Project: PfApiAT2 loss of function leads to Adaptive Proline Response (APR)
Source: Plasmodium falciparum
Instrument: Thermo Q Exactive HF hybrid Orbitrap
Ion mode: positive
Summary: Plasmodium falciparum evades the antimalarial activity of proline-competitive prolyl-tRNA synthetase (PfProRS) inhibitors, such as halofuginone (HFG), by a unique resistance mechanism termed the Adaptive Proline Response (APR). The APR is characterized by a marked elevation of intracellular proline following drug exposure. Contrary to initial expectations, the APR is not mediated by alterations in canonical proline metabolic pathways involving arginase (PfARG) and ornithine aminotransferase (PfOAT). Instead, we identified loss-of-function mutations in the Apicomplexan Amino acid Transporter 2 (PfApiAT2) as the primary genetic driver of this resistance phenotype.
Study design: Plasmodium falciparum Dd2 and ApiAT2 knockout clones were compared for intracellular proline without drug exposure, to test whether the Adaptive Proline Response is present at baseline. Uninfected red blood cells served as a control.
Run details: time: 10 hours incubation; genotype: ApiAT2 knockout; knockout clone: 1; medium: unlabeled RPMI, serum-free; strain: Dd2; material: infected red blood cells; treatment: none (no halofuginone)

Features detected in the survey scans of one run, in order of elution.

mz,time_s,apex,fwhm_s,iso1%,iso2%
125.071,313,3.1e5,18,-,-
130.159,313,8.9e5,3,-,-
213.983,313,2.4e5,2,-,-
182.985,313,1.8e6,2,-,-
141.958,313,1.6e6,1,4,7
172.956,313,8.7e5,1,-,-
98.512,313,7.5e5,1,-,-
159.969,313,6.5e5,1,-,-
131.930,313,5.4e5,1,-,-
110.020,313,3.9e5,1,-,-
83.060,313,3.6e5,12,-,-
174.953,313,2.8e5,2,-,-
184.985,313,2.7e5,2,-,-
113.964,313,2.6e5,1,-,-
300.201,315,6.2e5,8,-,-
214.100,315,2.5e5,6,-,-
283.175,315,6.8e5,8,13,-
214.081,316,3.5e5,34,-,-
102.128,316,3.1e5,11,-,-
98.512,316,3.1e5,1,-,-
305.156,317,2.8e5,9,-,-
108.081,318,1.3e6,2,-,-
505.389,318,3.3e5,5,61,-
214.100,318,2.4e5,3,22,-
74.096,319,2.3e6,11,-,-
100.076,319,2.8e5,24,-,-
182.985,319,1.7e6,1,-,-
284.331,319,1.5e6,1,18,-
141.958,319,1.5e6,1,-,-
98.512,319,7.1e5,1,-,-
172.956,319,6.9e5,1,-,-
338.341,319,5.0e5,1,22,-
159.969,319,3.0e5,1,-,-
131.930,319,2.9e5,2,-,-
174.953,319,2.6e5,2,-,-
288.289,319,2.4e5,1,-,-
165.113,320,1.1e6,27,11,-
83.060,320,3.5e5,4,-,-
108.081,321,1.2e6,3,-,-
98.512,321,2.5e5,1,-,-
159.969,321,2.5e5,1,-,-
125.071,321,2.5e5,7,-,-
684.162,321,2.9e5,14,-,-
513.318,322,2.1e6,3,26,5
535.301,322,5.4e5,3,29,-
214.100,322,2.5e5,6,-,-
341.304,323,1.4e6,3,22,-
477.297,323,1.3e6,3,26,5
711.200,323,2.2e6,4,38,29
669.179,323,1.0e6,2,48,38
338.341,323,6.0e5,1,31,-
339.289,323,5.7e5,3,22,-
475.281,323,4.9e5,3,27,-
700.210,323,2.9e5,3,24,-
182.985,324,1.5e6,2,-,-
108.081,324,1.3e6,11,-,-
284.098,324,1.2e6,6,14,-
493.292,324,1.0e6,3,29,-
511.303,324,8.8e5,3,29,-
159.969,324,3.7e5,2,-,-
550.628,324,3.6e5,4,44,-
83.060,324,3.4e5,7,-,-
130.159,324,2.0e6,2,6,-
141.958,324,1.6e6,2,2,6
172.956,324,7.2e5,2,-,-
288.289,324,6.3e5,1,9,-
144.982,324,6.3e5,1,-,-
131.930,324,6.3e5,1,-,-
98.512,324,5.2e5,1,-,-
146.980,324,2.8e5,1,-,-
258.279,324,2.8e5,1,-,-
306.080,325,3.0e5,5,-,-
485.287,325,7.1e5,3,22,-
468.280,325,2.6e5,3,19,-
467.276,326,9.9e5,2,-,-
313.273,326,5.2e5,3,-,-
449.266,326,4.4e5,3,36,-
774.541,326,1.4e6,3,54,-
721.229,326,1.4e6,2,44,12
675.223,326,4.4e5,3,45,-
527.402,326,2.7e5,4,57,-
616.155,326,2.7e5,3,-,-
137.045,327,1.7e6,2,-,-
83.728,328,3.5e5,2,-,-
98.512,328,3.3e5,1,-,-
172.956,328,2.8e5,1,-,-
131.930,328,2.4e5,1,-,-
83.616,328,8.3e5,4,-,-
788.520,328,5.2e5,5,47,-
83.615,328,2.9e5,3,-,-
484.282,328,2.4e5,4,-,-
83.392,328,3.3e5,4,-,-
748.525,328,2.0e6,3,46,-
124.087,328,1.7e6,8,-,-
738.542,329,4.2e5,3,46,-
85.393,330,3.1e5,2,-,-
80.502,330,3.1e5,2,-,-
790.536,330,1.1e6,4,52,-
722.511,330,4.1e5,3,56,-
153.060,330,1.3e6,2,4,-
